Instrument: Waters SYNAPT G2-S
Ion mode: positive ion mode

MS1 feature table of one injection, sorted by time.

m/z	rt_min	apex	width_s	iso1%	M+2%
194.134	11.97	2.2e2	14	-	-
223.167	11.97	2.0e2	15	-	-
317.210	12.06	3.8e2	14	-	-
383.284	12.06	3.4e2	13	-	-
128.112	12.06	2.6e2	12	-	-
102.948	12.06	2.4e2	31	-	-
615.478	12.08	2.9e2	8	-	-
191.103	12.08	2.2e2	17	-	-
135.059	12.08	1.9e2	26	-	-
595.306	12.10	4.1e2	5	-	-
218.150	12.10	3.2e2	40	-	-
154.127	12.10	2.9e2	23	-	-
848.557	12.10	2.8e2	22	-	-
279.230	12.10	2.5e2	32	-	-
107.078	12.10	2.2e2	53	-	-
195.117	12.10	1.9e2	19	-	-
397.224	12.10	1.4e2	5	-	-
176.114	12.12	2.5e2	13	-	-
137.088	12.12	2.3e2	26	-	-
121.095	12.12	2.3e2	19	-	-
149.127	12.12	2.1e2	17	-	-
164.088	12.12	2.0e2	16	-	-
668.639	12.12	1.9e2	12	-	-
177.159	12.13	3.4e2	5	-	-
133.043	12.13	1.6e2	13	-	-
159.112	12.13	1.4e2	10	-	-
255.230	12.16	4.1e2	12	-	-
285.097	12.16	3.7e2	6	-	-
125.063	12.16	1.8e2	16	-	-
590.290	12.18	3.7e2	7	-	-
98.064	12.18	3.0e2	25	-	-
584.505	12.18	2.8e2	9	-	-
338.346	12.18	2.2e2	11	-	-
415.310	12.18	2.0e2	12	-	-
311.198	12.18	1.9e2	10	-	-
353.215	12.18	1.8e2	11	-	-
68.042	12.18	1.7e2	16	-	-
371.227	12.18	1.6e2	13	-	-
142.092	12.18	1.5e2	12	-	-
841.321	12.20	3.0e2	13	-	-
